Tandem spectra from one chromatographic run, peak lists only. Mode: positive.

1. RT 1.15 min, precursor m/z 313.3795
109.094 29
159.143 26
199.157 34
227.133 70
228.182 42
239.209 24
253.147 32
257.199 46
267.181 100
295.146 83

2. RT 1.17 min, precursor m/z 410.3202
134.111 7
162.061 31
190.050 70
191.087 6
283.142 100
284.154 22
288.837 12
289.087 19
289.918 6
337.020 4

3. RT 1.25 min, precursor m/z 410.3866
134.112 7
162.059 34
190.025 61
191.048 8
283.153 100
284.191 22
288.739 6
289.084 17
366.041 5
383.202 5

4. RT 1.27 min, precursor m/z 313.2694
159.109 26
173.161 26
227.152 55
228.140 36
229.135 29
253.145 52
257.119 28
267.169 100
277.124 26
295.137 71

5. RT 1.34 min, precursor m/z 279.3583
123.005 7
151.078 9
153.048 13
180.008 100
182.065 13
219.023 25
220.007 19
261.206 10
262.028 7
263.103 12

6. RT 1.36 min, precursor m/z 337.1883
143.074 37
188.997 75
205.086 100
206.053 20
221.105 15
231.040 39
249.035 36
250.067 13
267.042 82
268.033 10

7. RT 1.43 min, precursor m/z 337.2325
143.088 36
189.029 85
190.009 11
205.050 100
206.018 16
221.094 16
231.045 29
249.056 29
267.026 84
268.126 14

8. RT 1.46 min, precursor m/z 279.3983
153.076 9
154.047 6
162.047 6
180.056 100
182.068 18
219.074 17
219.985 6
245.204 5
261.277 5
262.053 6

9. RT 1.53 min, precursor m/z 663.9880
334.099 5
495.283 10
496.282 6
551.251 49
551.573 6
552.274 27
553.217 4
607.299 100
608.279 43
609.279 8

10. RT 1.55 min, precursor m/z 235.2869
170.922 23
175.872 30
187.788 24
189.958 85
190.862 36
191.075 44
193.085 32
207.094 75
215.831 21
217.055 100

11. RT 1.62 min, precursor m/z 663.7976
495.235 16
496.257 6
551.276 72
551.721 3
552.230 28
553.186 4
607.309 100
608.292 42
608.579 4
609.329 11

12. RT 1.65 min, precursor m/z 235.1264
167.866 23
175.075 34
189.930 65
191.004 38
193.959 54
199.053 22
206.951 100
209.209 23
216.986 41
218.051 63

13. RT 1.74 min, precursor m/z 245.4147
120.119 100
143.980 24
189.022 28
199.983 21
202.911 24
212.147 21
217.016 84
226.010 42
226.940 57
228.062 31

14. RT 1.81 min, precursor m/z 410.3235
162.116 22
190.086 59
191.063 6
283.164 100
284.093 18
284.265 5
289.013 23
337.069 4
365.008 4
391.155 4

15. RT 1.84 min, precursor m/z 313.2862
109.136 62
211.148 33
227.164 77
239.225 52
253.996 41
257.282 44
267.137 71
277.176 35
293.891 30
295.181 100

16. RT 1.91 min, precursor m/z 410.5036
134.093 8
162.074 38
190.062 85
191.068 6
283.151 100
284.184 26
288.716 8
289.117 20
290.051 5
336.061 6

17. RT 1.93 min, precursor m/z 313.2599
123.140 45
212.995 26
227.227 39
239.140 52
243.102 28
253.991 37
257.042 57
267.194 100
294.028 39
295.089 67

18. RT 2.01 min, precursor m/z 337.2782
143.056 25
189.029 64
190.018 9
205.067 100
206.019 8
221.073 12
231.054 26
249.014 31
267.036 95
268.042 15

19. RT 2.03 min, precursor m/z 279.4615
121.095 6
148.032 6
153.064 15
180.022 100
182.090 28
219.030 27
232.040 6
234.036 5
248.174 6
261.195 5

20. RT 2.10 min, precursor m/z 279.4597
153.046 12
180.044 100
182.036 5
187.141 5
189.071 4
219.039 22
233.069 4
250.106 10
260.983 6
263.202 4

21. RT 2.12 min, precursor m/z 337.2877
143.039 21
189.011 63
205.080 100
206.070 14
221.039 11
231.053 20
249.045 23
267.016 85
268.039 13
319.193 11

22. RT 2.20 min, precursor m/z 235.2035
141.053 16
158.003 21
177.118 20
189.071 34
189.973 100
191.077 45
193.953 36
206.924 46
217.014 27
220.036 29

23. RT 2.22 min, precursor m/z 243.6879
102.130 100
123.120 45
128.063 35
157.076 18
159.066 26
184.133 18
186.183 59
210.147 15
217.142 41
228.094 18

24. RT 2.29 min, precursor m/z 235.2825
163.100 59
170.945 63
173.041 34
187.941 32
188.958 22
189.964 100
191.046 81
206.962 23
216.120 23
216.864 31

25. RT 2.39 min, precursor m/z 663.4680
495.148 9
519.561 4
551.244 47
552.203 23
553.220 4
598.997 3
607.271 100
608.250 35
624.961 4
646.518 4

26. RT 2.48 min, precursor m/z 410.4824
134.085 8
162.125 37
163.155 7
190.033 70
191.071 13
283.131 100
284.166 20
288.806 12
289.101 20
393.140 5

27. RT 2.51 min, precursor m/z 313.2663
227.121 76
239.202 46
253.090 56
253.915 46
257.256 44
267.245 84
268.216 72
295.135 100
296.153 48
297.051 78

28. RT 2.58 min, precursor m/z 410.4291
134.132 11
162.074 33
190.028 92
203.079 6
283.134 100
284.114 24
288.729 8
289.059 34
336.168 9
390.860 7

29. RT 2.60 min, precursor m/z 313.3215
123.155 47
211.171 45
227.244 68
228.151 100
243.038 48
253.960 44
257.171 89
267.156 77
292.180 44
295.156 73

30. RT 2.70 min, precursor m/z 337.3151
143.044 23
189.020 65
190.007 11
205.083 100
206.087 10
221.079 15
231.062 25
249.026 29
267.023 84
268.000 13

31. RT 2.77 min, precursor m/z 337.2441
143.041 26
189.019 71
190.034 12
205.026 100
206.028 12
221.023 9
231.007 23
249.062 28
267.044 84
268.004 10

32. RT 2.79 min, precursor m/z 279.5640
152.170 7
153.047 13
154.058 12
175.172 7
180.042 100
181.988 8
201.038 8
219.032 26
260.986 7
262.085 7

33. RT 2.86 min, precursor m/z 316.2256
102.139 100
103.088 9
123.053 25
192.025 8
193.839 5
216.044 6
219.022 16
255.902 12
258.274 6
299.105 19

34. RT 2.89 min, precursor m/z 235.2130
157.894 44
164.974 33
189.076 49
190.016 100
191.065 59
194.033 47
207.045 48
216.018 27
218.947 45
220.028 72

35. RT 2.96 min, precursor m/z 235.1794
159.971 36
176.061 24
189.939 100
190.988 27
192.052 31
206.147 21
207.069 55
216.226 24
217.159 37
220.012 29

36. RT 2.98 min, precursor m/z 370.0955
145.076 34
236.034 78
241.902 12
254.910 16
255.294 13
272.126 13
307.097 100
329.394 12
352.081 28
352.958 14

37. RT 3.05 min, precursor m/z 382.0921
266.915 28
283.925 68
305.198 19
307.041 16
323.959 100
324.923 38
337.969 68
338.948 27
365.012 26
367.306 16

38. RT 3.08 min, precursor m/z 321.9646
161.963 32
175.965 20
206.974 23
220.019 89
233.082 22
278.005 47
290.096 100
291.064 35
297.896 28
302.076 20

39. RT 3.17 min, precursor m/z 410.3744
134.113 10
162.032 36
190.057 71
283.163 100
284.159 24
288.970 29
336.074 8
340.069 7
391.159 7
392.936 7

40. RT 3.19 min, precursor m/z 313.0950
149.132 42
171.115 53
212.072 36
227.117 39
253.987 46
257.234 96
267.150 100
277.177 38
294.089 46
295.067 70

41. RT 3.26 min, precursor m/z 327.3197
133.077 100
134.176 3
177.078 42
221.053 9
239.078 16
265.077 3
283.131 14
308.006 4
309.041 5
310.082 3

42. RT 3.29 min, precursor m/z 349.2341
205.107 25
256.005 23
297.960 20
301.052 100
303.932 21
317.209 19
317.679 25
322.065 55
330.156 39
332.139 42

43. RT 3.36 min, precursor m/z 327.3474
133.077 100
139.865 10
177.113 20
235.987 9
253.977 11
303.061 12
308.077 11
309.103 36
309.959 11
311.918 10

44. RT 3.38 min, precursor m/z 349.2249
227.959 21
265.003 41
288.146 34
300.990 74
320.302 40
321.998 100
330.119 42
331.120 39
332.169 34
333.088 46

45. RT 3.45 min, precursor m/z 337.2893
143.115 16
189.011 85
205.079 100
206.088 13
221.083 11
231.035 21
249.049 50
267.044 89
267.990 13
320.093 9

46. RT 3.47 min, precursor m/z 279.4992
107.104 9
153.103 16
180.020 100
194.971 11
201.015 21
219.016 38
234.011 9
243.135 16
254.866 9
260.995 13

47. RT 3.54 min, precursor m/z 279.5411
123.109 9
153.095 12
180.020 100
182.001 12
201.005 11
218.957 35
220.024 8
245.243 11
248.975 9
261.006 12

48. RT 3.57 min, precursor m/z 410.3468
155.020 12
162.061 29
190.068 70
261.099 14
283.149 100
284.138 19
288.946 21
305.062 12
323.133 16
391.053 18

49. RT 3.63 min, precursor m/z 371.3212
133.084 100
134.075 7
177.072 71
195.112 6
221.077 23
235.924 11
265.018 6
283.155 25
307.056 9
327.120 18

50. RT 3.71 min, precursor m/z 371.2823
133.113 100
177.072 81
221.154 37
235.988 55
283.152 29
307.125 54
327.133 70
353.123 33
354.149 40
354.986 26

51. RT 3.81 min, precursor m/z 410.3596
162.134 32
190.025 42
191.024 8
283.148 100
284.155 23
288.288 7
289.058 17
312.042 7
391.080 9
392.157 8

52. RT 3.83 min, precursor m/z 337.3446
143.035 28
189.019 70
205.097 100
221.068 16
231.041 20
249.070 34
267.011 78
268.035 8
318.030 11
319.134 14

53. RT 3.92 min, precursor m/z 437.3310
253.897 41
350.945 38
377.018 60
417.134 41
417.653 43
418.080 74
418.260 40
418.962 51
419.999 58
421.250 100

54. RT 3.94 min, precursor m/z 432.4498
177.112 2
397.211 2
403.081 34
404.056 8
413.002 2
414.200 2
415.177 100
416.155 22
417.234 3
424.750 1

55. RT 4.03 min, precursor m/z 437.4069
235.989 70
352.096 56
382.018 65
401.064 72
404.158 59
415.741 53
418.060 87
419.142 100
420.111 83
421.136 83

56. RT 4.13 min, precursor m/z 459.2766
133.120 56
177.134 100
221.136 40
338.101 36
371.204 69
415.175 91
426.397 26
440.070 30
441.049 37
442.188 38

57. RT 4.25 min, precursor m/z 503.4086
175.054 44
177.051 100
221.052 28
265.081 28
283.128 45
309.044 45
376.064 40
415.220 43
459.104 43
460.133 38

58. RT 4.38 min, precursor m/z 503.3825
177.058 55
376.052 100
376.984 62
383.991 60
384.910 43
401.955 43
470.067 39
472.091 54
484.130 73
486.042 72

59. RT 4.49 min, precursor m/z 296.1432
142.085 55
154.044 52
180.079 69
198.050 41
229.061 33
234.109 32
260.081 92
276.052 100
277.091 35
278.105 70

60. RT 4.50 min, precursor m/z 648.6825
334.034 93
335.075 10
336.089 100
337.089 12
367.062 9
481.210 8
510.653 9
624.449 5
631.227 43
632.247 17

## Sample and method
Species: Fungi
Instrument: amaZon X
Preparation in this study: Crude extracts of fungal strains in pure culture analysed by UPLC-ESI-MS/MS on an amaZon X ion trap.
Run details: setting: root endosphere isolate; method: UPLC-ESI-MS/MS, amaZon X; material: crude extract of pure fungal culture
Project: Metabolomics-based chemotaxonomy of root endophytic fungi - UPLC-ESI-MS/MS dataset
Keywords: Endophytes, Fungi
